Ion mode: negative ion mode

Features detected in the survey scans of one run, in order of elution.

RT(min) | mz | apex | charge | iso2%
12.46 | 404.006 | 5.9e4 | - | -
12.48 | 505.942 | 1.2e5 | - | -
12.48 | 604.072 | 8.2e4 | - | -
12.48 | 251.470 | 1.7e5 | - | -
12.48 | 252.468 | 1.7e5 | 2 | -
12.48 | 607.063 | 9.0e4 | - | -
12.51 | 402.012 | 6.8e4 | - | -
12.54 | 205.036 | 1.0e5 | - | -
12.54 | 191.090 | 1.0e5 | - | -
12.54 | 403.009 | 5.3e4 | - | -
12.56 | 354.062 | 6.6e4 | - | -
12.58 | 369.000 | 5.3e4 | - | -
12.59 | 381.049 | 3.5e5 | - | -
12.59 | 380.053 | 8.2e4 | - | -
12.59 | 344.979 | 6.5e4 | - | -
12.64 | 363.038 | 1.2e5 | 1 | -
12.64 | 337.042 | 1.2e5 | 1 | -
12.64 | 138.985 | 6.5e4 | - | -
12.64 | 305.052 | 6.0e4 | - | -
12.64 | 382.053 | 4.3e4 | - | -
12.66 | 290.975 | 4.5e4 | - | -
12.68 | 286.069 | 5.9e4 | - | -
12.69 | 360.058 | 3.3e5 | 1 | 4
12.69 | 304.079 | 2.8e5 | 1 | -
12.69 | 186.041 | 2.1e5 | 1 | -
12.69 | 333.047 | 1.7e5 | - | -
12.69 | 197.007 | 1.2e5 | - | -
12.69 | 268.992 | 1.1e5 | - | -
12.69 | 495.027 | 7.4e4 | 1 | -
12.69 | 174.017 | 4.7e4 | - | -
12.72 | 128.036 | 4.6e5 | - | -
12.72 | 385.063 | 7.9e4 | - | -
12.72 | 175.017 | 6.9e4 | - | -
12.74 | 351.058 | 6.2e4 | - | -
12.76 | 390.069 | 3.5e5 | 1 | -
12.77 | 263.041 | 8.7e4 | - | -
12.77 | 175.015 | 5.1e4 | - | -
12.77 | 175.033 | 4.9e4 | - | -
12.79 | 191.013 | 6.1e4 | - | -
12.79 | 175.019 | 5.6e4 | - | -
12.79 | 318.047 | 5.1e4 | - | -
12.84 | 110.025 | 3.5e5 | - | -
12.84 | 319.032 | 3.0e5 | - | -
12.84 | 130.023 | 1.1e5 | - | -
12.84 | 98.967 | 1.0e5 | - | -
12.84 | 191.012 | 4.6e4 | - | -
12.87 | 422.089 | 1.2e5 | 1 | -
12.87 | 115.077 | 9.0e4 | - | -
12.89 | 339.058 | 7.2e4 | - | -
12.89 | 461.058 | 5.4e4 | 1 | -
12.89 | 383.048 | 4.6e4 | - | -
12.90 | 233.031 | 1.8e5 | - | -
12.90 | 330.048 | 1.8e5 | 1 | -
12.90 | 367.053 | 1.3e5 | - | -
12.90 | 123.902 | 1.3e5 | - | -
12.90 | 212.021 | 1.1e5 | - | -
12.90 | 78.959 | 5.1e4 | - | -
12.95 | 326.044 | 7.9e4 | - | -
12.97 | 307.066 | 7.9e4 | - | -
12.97 | 298.914 | 4.4e4 | - | -
13.00 | 521.060 | 4.4e4 | - | -
13.05 | 376.053 | 5.0e4 | - | -
13.07 | 344.027 | 1.2e5 | - | -
13.13 | 337.042 | 2.1e5 | 1 | 4
13.13 | 523.977 | 5.9e4 | - | -
13.15 | 545.949 | 6.0e4 | - | -
13.16 | 78.959 | 7.2e4 | - | -
13.16 | 546.959 | 6.1e4 | - | -
13.21 | 546.941 | 2.3e5 | 1 | 20
13.21 | 543.950 | 2.1e5 | 1 | -
13.21 | 272.969 | 9.6e4 | - | -
13.21 | 271.473 | 8.9e4 | - | -
13.21 | 320.027 | 7.2e4 | - | -
13.21 | 442.018 | 5.5e4 | - | -
13.23 | 579.029 | 2.2e5 | - | -
13.23 | 580.027 | 1.8e5 | 1 | 7
13.23 | 361.042 | 3.4e5 | 1 | -
13.23 | 445.009 | 6.8e4 | - | -
13.26 | 465.094 | 5.0e4 | - | -
13.28 | 518.080 | 5.4e4 | - | -
13.31 | 349.042 | 4.4e5 | 1 | -
13.31 | 312.037 | 1.0e5 | 1 | -
13.31 | 240.871 | 6.0e4 | - | -
13.31 | 281.249 | 5.9e4 | - | -
13.31 | 237.872 | 4.5e4 | - | -
13.36 | 231.015 | 7.4e4 | - | -
13.39 | 90.972 | 6.5e4 | - | -
13.39 | 159.030 | 6.1e4 | - | -
13.47 | 142.999 | 1.7e5 | - | -
13.47 | 346.043 | 5.8e4 | - | -
13.47 | 348.030 | 5.7e4 | 1 | -
13.47 | 208.977 | 4.5e4 | - | -
13.47 | 166.999 | 4.4e4 | - | -
13.49 | 254.016 | 7.7e4 | - | -
13.49 | 245.031 | 5.8e4 | - | -
13.49 | 162.961 | 6.7e4 | - | -
13.52 | 188.940 | 5.6e4 | - | -
13.56 | 347.027 | 4.0e5 | - | -
13.57 | 154.948 | 1.3e5 | - | -
13.57 | 145.099 | 8.9e4 | - | -
13.60 | 153.113 | 1.8e5 | - | -
13.62 | 226.997 | 5.1e4 | - | -
13.62 | 122.968 | 8.1e4 | - | -
13.65 | 145.015 | 5.3e5 | - | -
13.67 | 172.958 | 4.9e5 | - | -
13.69 | 232.925 | 6.8e4 | - | -
13.80 | 331.032 | 6.7e4 | 1 | -
13.80 | 319.032 | 1.2e5 | - | -
13.80 | 370.956 | 9.3e4 | - | -
13.80 | 72.993 | 7.7e4 | - | -
13.80 | 292.978 | 6.9e4 | - | -
13.85 | 317.016 | 1.5e5 | 1 | -
13.88 | 88.041 | 4.2e4 | - | -
13.90 | 685.103 | 1.2e5 | - | -
13.90 | 386.009 | 5.0e4 | - | -
13.90 | 101.025 | 4.7e5 | - | -
13.90 | 364.027 | 2.0e5 | 1 | -
13.90 | 424.037 | 1.9e5 | 1 | -
13.90 | 170.994 | 1.8e5 | - | -
13.90 | 337.042 | 1.2e5 | - | -
13.90 | 320.048 | 9.8e4 | - | -
13.90 | 86.025 | 7.3e4 | - | -
13.90 | 320.214 | 5.9e4 | - | -
13.90 | 440.023 | 5.1e4 | - | -
13.90 | 320.088 | 5.1e4 | - | -
13.90 | 423.041 | 4.5e4 | - | -
13.90 | 302.038 | 4.2e4 | - | -
13.92 | 663.118 | 3.4e5 | 1 | 9
13.93 | 110.025 | 4.6e5 | 1 | -
13.93 | 128.036 | 4.6e5 | - | -
13.93 | 216.052 | 3.2e5 | 1 | -
13.93 | 159.528 | 3.1e5 | 2 | -
13.93 | 641.136 | 1.4e5 | 1 | -
13.93 | 502.014 | 1.3e5 | - | -
13.93 | 196.062 | 5.4e4 | - | -
13.93 | 686.106 | 4.6e4 | - | -
13.95 | 345.059 | 1.7e5 | - | -
13.95 | 343.049 | 1.1e5 | 1 | -
13.95 | 284.042 | 8.6e4 | 1 | -
13.96 | 146.046 | 1.2e5 | - | -
13.96 | 172.062 | 9.3e4 | - | -
13.96 | 358.019 | 9.1e4 | - | -
13.96 | 707.083 | 6.0e4 | - | -
13.96 | 837.234 | 5.8e4 | 1 | -
13.96 | 815.249 | 5.7e4 | - | -
14.03 | 516.158 | 9.0e4 | - | -
14.03 | 494.175 | 6.8e4 | 1 | -
14.03 | 668.289 | 5.0e4 | 1 | -
14.03 | 690.274 | 4.5e4 | - | -
14.05 | 538.139 | 6.8e4 | 1 | -
14.06 | 293.176 | 1.1e5 | - | -
14.08 | 147.030 | 5.2e5 | - | -
14.08 | 289.021 | 6.0e4 | - | -
14.11 | 174.102 | 5.2e4 | - | -
14.11 | 391.181 | 4.7e4 | - | -
14.13 | 87.009 | 3.4e5 | - | -
14.13 | 174.041 | 1.2e5 | - | -
14.13 | 237.125 | 9.2e4 | - | -
14.13 | 380.048 | 5.3e4 | 1 | -
14.13 | 251.016 | 5.2e4 | - | -
14.13 | 226.997 | 4.7e4 | - | -
14.13 | 182.110 | 4.7e4 | - | -
14.15 | 293.064 | 4.6e4 | - | -
14.16 | 174.108 | 2.2e5 | - | -
14.16 | 188.021 | 7.2e4 | - | -
14.16 | 347.217 | 6.8e4 | - | -
14.16 | 521.328 | 5.3e4 | 1 | -
14.18 | 379.207 | 1.1e5 | 1 | -
14.18 | 195.087 | 3.8e5 | 1 | -
14.18 | 369.199 | 2.1e5 | 1 | -
14.18 | 138.094 | 1.6e5 | - | -
14.18 | 178.060 | 1.2e5 | - | -
14.18 | 205.095 | 1.2e5 | - | -
14.18 | 156.078 | 6.9e4 | - | -
14.18 | 531.337 | 4.4e4 | - | -
14.24 | 127.999 | 8.6e4 | - | -
14.24 | 301.051 | 5.9e4 | - | -
14.26 | 145.015 | 5.0e5 | - | -
14.29 | 154.948 | 2.0e5 | - | -
14.29 | 235.079 | 1.2e5 | 1 | -
14.29 | 245.088 | 4.9e4 | - | -
14.44 | 128.036 | 3.5e5 | - | -
14.52 | 128.036 | 3.4e5 | - | -
14.60 | 254.016 | 9.4e4 | - | -
14.60 | 174.955 | 5.8e4 | - | -
14.75 | 117.020 | 5.6e5 | - | -
14.75 | 110.025 | 2.5e5 | - | -
14.78 | 166.055 | 2.0e5 | - | -
14.80 | 173.958 | 8.3e4 | - | -
14.88 | 128.036 | 3.2e5 | - | -
14.96 | 111.009 | 5.2e5 | - | -
14.96 | 128.036 | 3.8e5 | - | -
14.96 | 96.970 | 2.8e5 | - | -
14.98 | 121.030 | 2.0e5 | - | -
14.98 | 198.955 | 7.5e4 | - | -
15.09 | 117.020 | 5.5e5 | - | -
15.09 | 299.005 | 9.6e4 | - | -
15.19 | 117.020 | 5.1e5 | - | -
15.19 | 156.944 | 5.9e4 | - | -
15.22 | 145.015 | 2.9e5 | - | -
15.22 | 232.925 | 1.3e5 | - | -
15.27 | 76.970 | 1.6e5 | - | -
15.29 | 117.020 | 4.8e5 | - | -
15.35 | 96.970 | 2.5e5 | - | -
15.42 | 110.025 | 2.4e5 | - | -
15.42 | 258.922 | 1.0e5 | - | -
15.48 | 128.036 | 3.5e5 | - | -
15.48 | 76.970 | 1.5e5 | - | -
15.48 | 298.914 | 6.3e4 | - | -
15.50 | 110.025 | 2.3e5 | 1 | -
15.58 | 117.020 | 5.0e5 | - | -
15.58 | 128.036 | 3.6e5 | - | -
15.58 | 238.893 | 5.3e4 | - | -
15.58 | 194.940 | 4.3e4 | - | -
15.70 | 406.904 | 7.0e4 | - | -
15.71 | 145.015 | 2.7e5 | - | -
15.71 | 76.970 | 1.7e5 | - | -
15.71 | 140.966 | 5.1e4 | - | -
15.73 | 128.036 | 3.5e5 | - | -
15.81 | 117.020 | 5.1e5 | - | -
15.86 | 145.015 | 3.0e5 | - | -
15.86 | 313.932 | 4.5e4 | - | -
16.02 | 117.020 | 4.8e5 | - | -
16.07 | 128.036 | 3.3e5 | - | -
16.25 | 128.036 | 3.8e5 | - | -
16.28 | 145.015 | 2.5e5 | - | -
16.28 | 76.970 | 1.5e5 | - | -
16.28 | 137.941 | 4.9e4 | - | -
16.30 | 117.020 | 5.4e5 | - | -
16.30 | 101.025 | 3.8e5 | - | -
16.36 | 237.872 | 5.5e4 | - | -
16.49 | 117.020 | 5.7e5 | - | -
16.49 | 101.025 | 3.7e5 | 1 | -
16.49 | 128.036 | 3.3e5 | - | -
16.49 | 110.025 | 2.6e5 | - | -
16.49 | 135.945 | 1.2e5 | - | -
16.49 | 240.871 | 8.5e4 | - | -
16.49 | 238.871 | 5.5e4 | - | -
16.49 | 234.873 | 5.0e4 | - | -
16.61 | 117.020 | 5.3e5 | - | -
16.64 | 74.025 | 1.7e5 | - | -
16.69 | 128.036 | 3.3e5 | - | -
16.77 | 117.020 | 5.4e5 | - | -
16.77 | 272.884 | 5.3e5 | - | -
16.80 | 132.868 | 6.6e4 | - | -
16.82 | 350.862 | 9.1e4 | - | -
16.85 | 76.970 | 1.5e5 | - | -
16.90 | 128.036 | 3.3e5 | - | -
16.95 | 314.887 | 6.6e4 | - | -
16.98 | 328.926 | 1.1e5 | - | -
16.98 | 320.897 | 4.3e4 | - | -
17.03 | 76.970 | 1.5e5 | - | -
17.05 | 145.015 | 1.9e5 | - | -
17.08 | 117.020 | 5.6e5 | - | -
17.08 | 71.014 | 1.9e5 | - | -
17.21 | 101.025 | 3.7e5 | - | -
17.21 | 110.025 | 2.4e5 | - | -
17.21 | 154.960 | 4.5e4 | - | -
17.31 | 128.036 | 3.2e5 | - | -
17.31 | 250.948 | 9.7e4 | - | -
17.31 | 254.920 | 7.0e4 | - | -
17.34 | 117.929 | 1.9e5 | - | -
17.44 | 117.020 | 4.5e5 | - | -
17.47 | 274.881 | 4.5e4 | - | -
17.55 | 195.906 | 3.1e5 | - | -
17.57 | 273.884 | 1.0e5 | - | -
17.60 | 172.971 | 6.6e4 | - | -
17.62 | 128.036 | 3.4e5 | - | -
17.62 | 196.904 | 8.4e4 | - | -
17.68 | 117.020 | 5.0e5 | - | -
17.73 | 76.970 | 1.4e5 | - | -
17.78 | 222.916 | 4.4e4 | - | -
17.81 | 117.929 | 2.3e5 | - | -
17.83 | 128.036 | 3.2e5 | - | -
17.83 | 192.912 | 1.0e5 | - | -
17.83 | 180.959 | 6.6e4 | - | -
17.86 | 354.880 | 4.8e4 | 1 | -
17.88 | 76.970 | 1.4e5 | - | -
17.96 | 290.946 | 9.2e4 | - | -
17.98 | 376.862 | 4.5e4 | 1 | -
17.99 | 204.914 | 7.1e4 | - | -
17.99 | 246.930 | 5.7e4 | - | -
18.01 | 244.906 | 6.8e4 | - | -
18.06 | 310.878 | 5.0e4 | - | -
18.06 | 94.993 | 1.6e5 | - | -
18.06 | 350.871 | 4.7e4 | - | -
18.06 | 169.099 | 4.6e4 | - | -
18.06 | 416.843 | 4.5e4 | - | -
18.09 | 99.009 | 4.9e5 | - | -
18.09 | 175.025 | 4.6e5 | - | -
18.09 | 128.036 | 3.4e5 | - | -
18.09 | 121.030 | 2.1e5 | 1 | -
18.09 | 88.004 | 1.3e5 | - | -
18.12 | 166.958 | 4.0e5 | - | -
18.12 | 117.929 | 2.8e5 | - | -
18.12 | 114.934 | 1.1e5 | - | -
18.12 | 118.927 | 6.6e4 | - | -
18.12 | 143.916 | 4.4e4 | - | -
18.14 | 120.973 | 5.5e4 | - | -
18.17 | 110.025 | 2.5e5 | - | -
18.17 | 105.936 | 7.6e4 | - | -
18.17 | 134.986 | 4.3e4 | - | -
18.19 | 82.975 | 1.1e5 | - | -
18.19 | 895.709 | 5.9e4 | - | -
18.19 | 860.389 | 5.3e4 | - | -
18.22 | 145.015 | 1.9e5 | - | -
18.22 | 162.904 | 8.7e4 | - | -
18.22 | 951.195 | 5.6e4 | - | -
18.22 | 220.179 | 4.4e4 | - | -
18.24 | 803.075 | 7.1e4 | - | -
18.24 | 87.045 | 5.6e4 | - | -
18.24 | 114.936 | 5.4e4 | - | -
18.24 | 134.048 | 4.9e4 | - | -
18.27 | 80.965 | 1.4e5 | - | -
18.27 | 163.018 | 1.1e5 | - | -
18.27 | 944.029 | 8.5e4 | - | -
18.27 | 188.870 | 7.9e4 | - | -
18.27 | 127.999 | 6.2e4 | - | -
18.27 | 100.959 | 5.2e4 | - | -
18.29 | 266.930 | 8.0e4 | - | -
18.29 | 162.949 | 7.2e4 | - | -
18.29 | 386.881 | 6.1e4 | - | -
18.29 | 232.925 | 6.1e4 | - | -
18.29 | 101.013 | 6.0e4 | - | -
18.29 | 228.838 | 5.7e4 | - | -
18.29 | 294.766 | 5.5e4 | - | -
18.29 | 334.729 | 4.8e4 | - | -
18.31 | 294.927 | 4.2e4 | - | -
18.32 | 150.963 | 1.6e5 | - | -
18.32 | 228.948 | 1.1e5 | - | -
18.32 | 295.040 | 8.6e4 | - | -
18.32 | 335.060 | 6.5e4 | - | -
18.32 | 294.877 | 5.1e4 | - | -
18.32 | 416.843 | 4.7e4 | - | -
18.34 | 229.025 | 1.5e5 | - | -
18.34 | 401.083 | 6.7e4 | - | -
18.34 | 188.931 | 3.3e5 | - | -
18.34 | 372.894 | 8.9e4 | - | -
18.34 | 98.025 | 7.0e4 | - | -
18.34 | 138.999 | 6.3e4 | - | -
18.34 | 85.752 | 5.6e4 | - | -
18.34 | 322.889 | 5.6e4 | - | -
18.34 | 376.920 | 5.3e4 | - | -
18.34 | 498.819 | 5.1e4 | - | -
18.36 | 378.912 | 4.3e4 | - | -
18.37 | 180.927 | 3.1e5 | - | -
18.37 | 162.905 | 2.5e5 | - | -
18.37 | 228.840 | 2.2e5 | - | -
18.37 | 825.398 | 1.7e5 | - | -
18.37 | 188.870 | 1.6e5 | - | -
18.37 | 122.931 | 1.5e5 | - | -
18.37 | 294.769 | 1.3e5 | - | -
18.37 | 103.414 | 1.2e5 | - | -
18.37 | 334.736 | 1.1e5 | - | -
18.37 | 182.989 | 1.0e5 | - | -
18.37 | 400.659 | 9.7e4 | - | -
18.37 | 100.959 | 7.3e4 | - | -
18.37 | 394.853 | 6.7e4 | - | -
18.37 | 400.826 | 5.5e4 | - | -
18.37 | 85.986 | 4.8e4 | - | -
18.39 | 162.953 | 4.4e5 | - | -
18.39 | 162.967 | 3.9e5 | - | -
18.39 | 162.966 | 2.9e5 | - | -
18.39 | 966.018 | 2.0e5 | - | -
18.39 | 73.978 | 1.5e5 | - | -
18.39 | 139.001 | 1.3e5 | - | -
18.39 | 347.865 | 1.2e5 | - | -
18.39 | 732.763 | 1.2e5 | - | -
18.39 | 103.028 | 7.4e4 | - | -
18.39 | 641.779 | 6.7e4 | - | -
18.39 | 697.444 | 6.6e4 | - | -
18.39 | 360.895 | 5.1e4 | - | -
18.39 | 698.278 | 4.9e4 | - | -
18.41 | 754.757 | 3.8e5 | - | -
18.41 | 188.930 | 2.9e5 | - | -
18.41 | 163.015 | 2.7e5 | - | -
18.41 | 873.720 | 2.3e5 | - | -
18.41 | 123.004 | 1.8e5 | - | -
18.41 | 114.020 | 1.6e5 | - | -
18.41 | 315.903 | 1.4e5 | - | -
18.41 | 70.313 | 1.4e5 | - | -
18.41 | 586.819 | 8.3e4 | - | -
18.41 | 648.455 | 8.2e4 | - | -
18.41 | 354.893 | 7.7e4 | - | -
18.41 | 375.900 | 6.0e4 | - | -
18.41 | 417.862 | 4.7e4 | - | -
18.43 | 334.729 | 8.0e4 | - | -
18.44 | 295.406 | 4.9e5 | - | -
18.44 | 269.928 | 3.5e5 | - | -
18.44 | 789.744 | 3.2e5 | - | -
18.44 | 767.753 | 2.5e5 | - | -
18.44 | 335.399 | 2.3e5 | - | -
18.44 | 363.887 | 2.0e5 | - | -
18.44 | 76.200 | 1.7e5 | - | -
18.44 | 505.849 | 1.6e5 | - | -
18.44 | 803.408 | 1.6e5 | - | -
18.44 | 896.043 | 1.6e5 | - | -
18.44 | 684.113 | 1.5e5 | - | -
18.44 | 85.752 | 1.3e5 | - | -
18.44 | 225.969 | 1.3e5 | - | -
